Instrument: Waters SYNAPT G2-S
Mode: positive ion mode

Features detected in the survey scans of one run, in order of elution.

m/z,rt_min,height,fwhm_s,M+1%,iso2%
291.1547,15.41,4.0e3,21,-,-
273.1438,15.41,4.0e3,24,-,-
331.1471,15.41,3.8e3,21,-,-
381.0768,15.41,2.1e3,17,-,-
380.0938,15.41,1.9e3,21,-,-
442.1301,15.47,4.8e3,21,22,-
687.2044,15.47,3.9e3,38,-,-
296.0653,15.47,3.9e3,24,-,-
297.1444,15.47,2.7e3,29,-,-
246.1329,15.47,1.2e3,24,-,-
162.1127,15.53,1.7e3,41,-,-
837.5995,15.53,9.2e2,24,-,-
158.1291,15.61,9.3e3,33,9,-
116.0708,15.61,9.1e3,41,-,-
158.0925,15.61,3.5e3,33,-,-
613.1495,15.61,2.3e3,29,-,-
825.6325,15.61,1.5e3,17,-,-
551.2987,15.61,1.4e3,29,-,-
838.2430,15.61,1.1e3,51,-,-
787.6141,15.67,4.0e3,25,46,-
799.6202,15.67,1.9e3,17,62,-
515.5392,15.67,1.8e3,71,-,-
209.1691,15.67,1.6e3,34,-,-
268.9781,15.67,1.5e3,78,-,-
489.0541,15.67,1.4e3,66,-,-
773.6043,15.67,1.3e3,17,-,-
400.9833,15.67,1.3e3,119,-,-
759.5632,15.67,8.3e2,152,-,-
801.6347,15.75,5.9e3,24,45,-
813.6323,15.75,5.0e3,25,52,-
775.6150,15.75,3.5e3,17,37,-
326.9650,15.75,2.3e3,70,-,-
761.6064,15.75,2.1e3,17,-,-
839.6611,15.75,1.9e3,37,-,-
792.7041,15.75,1.6e3,24,-,-
416.0359,15.75,1.5e3,95,-,-
495.4365,15.75,1.4e3,29,-,-
521.4542,15.75,1.4e3,37,-,-
766.6835,15.75,1.1e3,46,-,-
241.1070,15.75,9.1e2,46,-,-
841.6651,15.81,1.2e4,20,54,-
803.6477,15.81,9.6e3,29,43,23
789.6339,15.81,7.4e3,24,38,-
827.6487,15.81,6.5e3,24,53,-
794.7202,15.81,4.8e3,29,60,-
282.0512,15.81,3.9e3,152,-,-
430.0883,15.81,3.8e3,95,-,-
801.6215,15.81,3.1e3,20,-,-
839.6452,15.81,2.9e3,29,68,-
342.0176,15.81,2.7e3,78,-,-
804.6419,15.81,2.7e3,41,-,-
509.4549,15.81,2.0e3,20,33,-
780.7058,15.81,1.9e3,20,66,-
431.0778,15.81,1.3e3,37,-,-
754.6925,15.81,1.3e3,20,-,-
417.0336,15.81,1.3e3,74,-,-
324.9858,15.81,1.2e3,61,-,-
787.6220,15.81,1.2e3,95,-,-
832.7412,15.81,1.1e3,20,-,-
821.7508,15.81,1.1e3,42,-,-
348.3260,15.81,1.0e3,33,-,-
209.0110,15.81,1.0e3,83,-,-
790.6517,15.81,9.8e2,37,-,-
825.6861,15.81,9.6e2,61,78,-
640.5817,15.81,9.5e2,29,-,-
327.9655,15.81,9.3e2,78,-,-
813.6925,15.81,9.1e2,34,-,-
297.0460,15.81,8.8e2,190,-,-
547.4684,15.81,8.7e2,78,-,-
819.7277,15.81,7.9e2,37,-,-
192.9804,15.81,7.8e2,53,-,-
766.6999,15.81,6.8e2,29,-,-
401.9828,15.81,6.5e2,58,-,-
252.1948,15.81,5.9e2,71,-,-
820.7346,15.89,6.6e3,29,40,-
808.7370,15.89,6.2e3,20,37,-
782.7194,15.89,4.7e3,20,59,-
834.7454,15.89,3.5e3,20,79,-
768.7020,15.89,2.7e3,29,56,-
806.7191,15.89,2.3e3,37,50,-
722.5169,15.89,2.0e3,41,-,-
535.4700,15.89,1.9e3,29,-,-
343.0149,15.89,1.9e3,107,-,-
358.0668,15.89,1.4e3,54,-,-
599.4983,15.89,1.3e3,32,-,-
847.7433,15.89,1.3e3,17,-,-
445.1187,15.89,1.2e3,78,-,-
371.1004,15.89,1.2e3,86,-,-
334.3371,15.89,1.2e3,61,-,-
801.6933,15.89,1.1e3,58,66,-
640.5895,15.89,1.1e3,29,-,-
787.6774,15.89,9.8e2,20,-,-
807.7182,15.89,9.7e2,62,-,-
512.4146,15.89,9.7e2,271,-,-
265.0192,15.89,9.6e2,98,-,-
297.2165,15.89,9.6e2,234,-,-
790.6204,15.89,9.3e2,20,-,-
840.6420,15.89,8.6e2,32,-,-
833.6643,15.89,7.3e2,42,-,-
306.3060,15.89,6.9e2,46,-,-
206.1182,15.89,6.1e2,46,-,-
372.1005,15.89,5.8e2,29,-,-
209.9136,15.89,5.2e2,29,-,-
822.7511,15.95,1.0e4,24,48,-
796.7358,15.95,8.9e3,24,48,10
848.7671,15.95,8.6e3,20,58,-
836.7652,15.95,6.0e3,24,57,-
523.4696,15.95,5.6e3,29,38,-
549.4855,15.95,4.4e3,34,49,-
207.0325,15.95,4.2e3,100,-,-
503.1054,15.95,3.9e3,168,-,-
575.5011,15.95,3.1e3,29,36,-
834.7584,15.95,2.9e3,37,-,-
563.5009,15.95,2.5e3,32,42,-
431.0857,15.95,2.4e3,78,38,-
809.7344,15.95,2.3e3,29,-,-
601.5151,15.95,1.8e3,34,56,-
827.7073,15.95,1.6e3,25,60,-
847.7602,15.95,1.5e3,29,-,-
815.7076,15.95,1.5e3,29,48,-
816.6709,15.95,1.4e3,29,-,-
222.0841,15.95,6.4e2,37,-,-
176.8762,15.95,6.3e2,42,-,-
776.5815,15.95,6.1e2,41,-,-
589.5198,15.95,6.1e2,24,-,-
491.0527,15.95,6.0e2,41,-,-
830.7161,15.95,4.9e2,32,-,-
231.2509,15.95,4.7e2,37,-,-
651.1419,15.95,4.5e2,54,-,-
429.0873,16.01,8.9e3,123,-,-
341.0171,16.01,8.7e3,127,-,-
810.7500,16.01,8.0e3,25,54,15
577.5160,16.01,6.5e3,34,39,-
537.4852,16.01,5.6e3,29,34,-
415.0355,16.01,4.4e3,181,-,-
266.9990,16.01,3.6e3,70,27,-
504.1063,16.01,2.4e3,169,-,-
223.0639,16.01,1.7e3,58,-,-
505.1029,16.01,1.6e3,49,-,-
575.4920,16.01,1.1e3,49,-,-
723.5014,16.01,1.1e3,66,-,-
237.0791,16.01,1.1e3,61,-,-
179.0355,16.01,8.5e2,58,-,-
191.0011,16.01,7.6e2,53,-,-
120.9822,16.01,7.2e2,49,-,-
745.5402,16.01,6.3e2,107,-,-
706.4983,16.01,4.7e2,29,-,-
824.7660,16.09,9.6e3,29,57,14
551.5013,16.09,9.2e3,34,41,8
838.7842,16.09,4.6e3,29,52,-
603.5304,16.09,3.6e3,24,42,-
565.5158,16.09,3.2e3,34,41,-
283.0484,16.09,2.4e3,119,-,-
668.6098,16.09,1.7e3,29,48,-
842.6568,16.09,1.6e3,29,-,-
605.5467,16.09,1.5e3,36,-,-
369.3505,16.09,1.4e3,29,-,-
208.0328,16.09,1.3e3,46,-,-
829.7287,16.09,1.1e3,37,76,56
843.7350,16.09,1.1e3,29,63,-
496.2697,16.09,9.8e2,42,-,-
763.1983,16.09,7.6e2,41,-,-
371.0631,16.09,7.5e2,46,-,-
407.3327,16.09,5.4e2,49,-,-
811.5896,16.09,5.3e2,95,-,-
838.7716,16.15,3.1e3,29,78,-
579.5314,16.15,2.8e3,32,33,-
813.6423,16.15,1.2e3,102,-,-
324.3281,16.15,9.7e2,41,-,-
837.7568,16.15,9.6e2,17,-,-
808.7218,16.15,7.3e2,49,-,-
841.7292,16.15,7.2e2,24,-,-
638.6063,16.15,6.6e2,25,-,-
480.2759,16.23,7.8e3,29,27,-
787.5925,16.23,9.6e2,36,-,-
495.4422,16.23,9.3e2,41,-,-
313.2729,16.23,6.9e2,148,-,-
308.0259,16.23,6.2e2,50,-,-
429.2344,16.23,5.6e2,34,-,-
752.6421,16.23,5.3e2,49,-,-
833.7539,16.23,4.3e2,36,-,-
462.2656,16.29,1.2e4,29,32,13
221.0846,16.29,2.2e3,123,-,-
337.2514,16.29,1.8e3,29,-,-
816.6603,16.29,1.3e3,54,-,-
549.4786,16.29,1.1e3,32,-,-
554.2550,16.29,9.2e2,79,-,-
538.2790,16.29,9.1e2,17,-,-
837.7863,16.29,8.0e2,29,-,-
457.2715,16.29,6.5e2,95,-,-
761.6061,16.29,5.9e2,37,-,-
831.6416,16.29,5.5e2,46,-,-
759.6472,16.29,4.4e2,20,-,-
668.6174,16.37,1.8e3,58,-,-
789.6254,16.37,1.7e3,20,-,-
696.6510,16.37,1.7e3,34,-,-
837.2224,16.37,1.6e3,42,81,-
498.2844,16.37,1.2e3,24,-,-
801.6460,16.37,8.4e2,17,-,-
693.1722,16.37,7.1e2,29,-,-
224.1282,16.37,7.1e2,54,-,-
150.1127,16.37,7.1e2,112,-,-
644.4886,16.37,7.0e2,29,-,-
570.5939,16.37,6.6e2,66,-,-
843.7470,16.37,5.8e2,17,-,-
765.6692,16.37,5.7e2,61,-,-
264.1962,16.37,5.3e2,78,-,-
570.4552,16.37,5.1e2,73,-,-
578.1271,16.37,4.9e2,58,-,-
817.6784,16.43,2.2e3,16,-,-
813.6209,16.43,1.0e3,62,-,-
830.6813,16.43,9.7e2,29,-,-
779.1520,16.43,7.8e2,17,-,-
607.5624,16.43,7.6e2,54,-,-
291.9939,16.43,7.0e2,173,-,-
238.1812,16.43,6.9e2,34,-,-
282.2795,16.43,6.0e2,32,-,-
227.2004,16.49,9.6e2,234,-,-
837.6107,16.49,7.6e2,82,-,-
268.9962,16.49,5.9e2,37,-,-
638.6006,16.49,5.0e2,36,-,-
723.6208,16.49,4.6e2,66,-,-
696.6434,16.57,1.3e3,58,63,-
820.7250,16.57,9.8e2,29,-,-
256.2631,16.57,9.7e2,239,-,-
445.2637,16.57,4.7e2,29,-,-
494.5626,16.57,4.0e2,20,-,-
519.1346,16.63,1.4e3,74,-,-
600.4654,16.63,9.2e2,108,-,-
811.6076,16.63,5.4e2,49,-,-
836.5881,16.63,4.9e2,32,-,-
841.6773,16.71,1.4e3,53,-,-
520.3308,16.71,1.2e3,197,-,-
705.1264,16.71,8.9e2,37,-,-
162.1124,16.71,7.8e2,148,-,-
732.5454,16.71,7.6e2,139,-,-
224.1641,16.71,7.2e2,62,-,-
790.6457,16.71,7.2e2,32,-,-
668.6292,16.71,6.8e2,25,-,-
696.4368,16.71,6.8e2,70,-,-
327.0772,16.71,6.7e2,222,-,-
690.1958,16.71,6.6e2,37,-,-
605.5424,16.71,5.9e2,20,-,-
158.1542,16.71,5.3e2,22,-,-
834.7318,16.71,5.1e2,25,-,-
693.1838,16.71,4.8e2,54,-,-
551.6296,16.77,5.4e3,107,18,-
815.6381,16.77,1.8e3,41,-,-
186.1854,16.77,1.0e3,205,-,-
701.4046,16.77,8.7e2,29,-,-
577.1239,16.77,8.4e2,181,-,-
773.5691,16.77,7.2e2,74,-,-
703.5082,16.77,6.8e2,71,-,-
649.6132,16.77,6.7e2,41,-,-
363.3104,16.77,6.5e2,49,-,-
270.3155,16.77,5.0e2,61,-,-
688.1980,16.85,6.1e3,197,-,-
664.4549,16.85,3.2e3,193,-,-
845.6800,16.85,1.5e3,24,-,-
342.0225,16.85,1.2e3,63,-,-
788.6040,16.85,1.1e3,139,-,-
803.6634,16.85,8.5e2,37,-,-
335.1661,16.85,6.6e2,54,-,-
250.1805,16.85,6.2e2,63,-,-
829.6447,16.85,5.8e2,29,-,-
837.7613,16.85,5.8e2,46,-,-
220.1685,16.85,5.8e2,54,-,-
669.6270,16.85,5.3e2,74,-,-
710.2045,16.91,1.4e3,44,-,-
465.3438,16.91,8.9e2,140,-,-
523.5993,16.91,7.7e2,313,-,-
758.5640,16.91,6.6e2,34,-,-
760.5602,16.91,5.6e2,42,-,-
747.5519,16.91,5.5e2,65,-,-
277.1921,16.91,5.4e2,41,-,-
546.3975,16.91,5.2e2,53,-,-
764.5383,16.97,1.3e3,74,-,-
794.7108,16.97,8.6e2,70,-,-
835.5875,16.97,7.3e2,108,-,-
365.2760,16.97,6.0e2,90,-,-
282.2057,16.97,5.5e2,46,-,-
247.1812,16.97,4.4e2,24,-,-
841.6549,17.05,1.9e3,78,-,-
209.1659,17.05,1.6e3,16,-,-
327.1972,17.05,1.1e3,41,-,-
764.2183,17.05,1.1e3,86,-,-
608.3784,17.05,8.9e2,37,-,-
284.2939,17.05,7.9e2,71,-,-
355.2627,17.05,7.5e2,37,-,-
239.1471,17.05,7.3e2,37,-,-
181.1338,17.05,6.7e2,148,-,-
815.6258,17.05,6.0e2,90,-,-
207.1489,17.05,5.8e2,107,-,-
208.0323,17.05,5.5e2,78,-,-
526.4302,17.05,5.1e2,32,-,-
305.1851,17.05,5.1e2,37,-,-
535.4679,17.05,4.4e2,36,-,-
133.0862,17.11,2.2e3,268,-,-
752.2232,17.11,1.1e3,53,-,-
848.7637,17.11,9.8e2,83,-,-
234.1849,17.11,8.8e2,176,-,-
760.5810,17.11,8.6e2,108,-,-
102.0917,17.11,8.2e2,124,-,-
520.1367,17.11,7.2e2,144,-,-
238.1788,17.11,7.1e2,70,-,-
290.1741,17.11,6.5e2,214,-,-
521.1338,17.11,6.3e2,139,-,-
802.6262,17.11,6.3e2,29,-,-
814.6124,17.11,5.8e2,29,-,-
490.0542,17.11,5.3e2,78,-,-
840.6323,17.11,4.9e2,29,-,-
267.2061,17.11,4.8e2,32,-,-
787.6025,17.19,1.7e3,74,-,-
607.3894,17.19,1.3e3,169,-,-
341.3522,17.19,1.1e3,61,-,-
652.4077,17.19,9.9e2,103,-,-
600.4686,17.19,9.7e2,169,-,-
792.6694,17.19,8.2e2,73,-,-
701.4170,17.19,7.7e2,29,-,-
614.4824,17.19,7.4e2,231,-,-
313.3214,17.19,7.3e2,24,-,-
221.1370,17.19,6.5e2,78,-,-
103.0757,17.19,5.3e2,61,-,-
789.6496,17.19,5.2e2,49,-,-
498.2891,17.19,4.3e2,22,-,-
786.5998,17.25,1.6e3,115,-,-
608.3854,17.25,1.3e3,210,-,-
519.1366,17.25,1.3e3,247,-,-
838.2345,17.25,1.1e3,63,45,-
346.3158,17.25,6.7e2,42,-,-
252.1953,17.25,5.9e2,29,-,-
358.0689,17.25,5.5e2,95,-,-
776.5691,17.25,5.3e2,82,-,-
538.1617,17.33,3.0e3,280,37,16
522.5963,17.33,1.9e3,148,-,-
668.6190,17.33,1.4e3,49,-,-
665.4580,17.33,1.1e3,180,-,-
801.6369,17.33,8.8e2,25,-,-
224.1663,17.33,8.4e2,100,-,-
354.2828,17.33,7.8e2,78,-,-
280.1908,17.33,7.5e2,115,-,-
337.2520,17.33,7.3e2,63,-,-
634.4485,17.33,7.3e2,49,-,-
269.2660,17.33,7.0e2,49,-,-
371.3263,17.33,6.9e2,78,-,-
376.3571,17.33,6.8e2,58,-,-
628.5008,17.33,6.7e2,58,-,-
584.4691,17.33,6.3e2,112,-,-
761.6057,17.33,6.2e2,37,-,-
644.4966,17.33,6.1e2,78,-,-
832.6729,17.33,5.4e2,29,-,-
355.2185,17.33,5.0e2,32,-,-
435.3648,17.33,4.5e2,29,-,-
786.5867,17.39,9.9e2,54,-,-
810.7614,17.39,7.8e2,42,-,-
696.4324,17.39,7.7e2,238,-,-
441.3204,17.39,7.6e2,119,-,-
222.0849,17.39,5.8e2,83,-,-
815.6674,17.39,5.1e2,32,-,-
684.5602,17.39,5.0e2,58,-,-
325.3296,17.39,4.8e2,49,-,-
837.2209,17.45,1.4e3,49,-,-
409.2796,17.45,1.4e3,115,-,-
816.6429,17.45,1.3e3,63,-,-
846.7003,17.45,1.2e3,136,-,-
814.6281,17.45,1.1e3,44,-,-
323.1934,17.45,1.0e3,37,-,-
224.1283,17.45,8.2e2,198,-,-
349.3279,17.45,8.0e2,98,-,-
251.0461,17.45,6.0e2,86,-,-
782.1470,17.45,4.8e2,29,-,-
576.5011,17.45,4.4e2,41,-,-
763.5416,17.45,3.6e2,34,-,-
614.1786,17.53,2.3e3,95,-,-
362.3680,17.53,1.0e3,288,-,-
402.3609,17.53,1.0e3,58,-,-
311.2040,17.53,9.7e2,115,-,-
239.1473,17.53,8.3e2,115,-,-
745.5533,17.53,8.2e2,82,-,-
407.3364,17.53,8.1e2,239,-,-
347.3122,17.53,6.9e2,61,-,-
224.1632,17.53,6.3e2,54,-,-
109.1011,17.53,5.1e2,66,-,-
717.5171,17.53,4.9e2,58,-,-
776.5887,17.53,3.8e2,44,-,-
308.1853,17.59,3.7e3,243,-,-
327.2003,17.59,1.9e3,247,-,-
817.6683,17.59,1.2e3,148,-,-
750.5181,17.59,1.2e3,100,75,-
813.6092,17.59,8.5e2,132,-,-
608.3770,17.59,8.4e2,46,-,-
195.1227,17.59,7.9e2,144,-,-
437.3149,17.59,7.0e2,124,-,-
298.3462,17.59,6.7e2,42,-,-
737.6381,17.59,5.8e2,29,-,-
495.4394,17.59,5.7e2,74,-,-
299.1616,17.59,5.1e2,53,-,-
125.0712,17.67,1.6e3,239,-,-
551.4962,17.67,1.6e3,25,-,-
149.0236,17.67,1.5e3,275,-,-
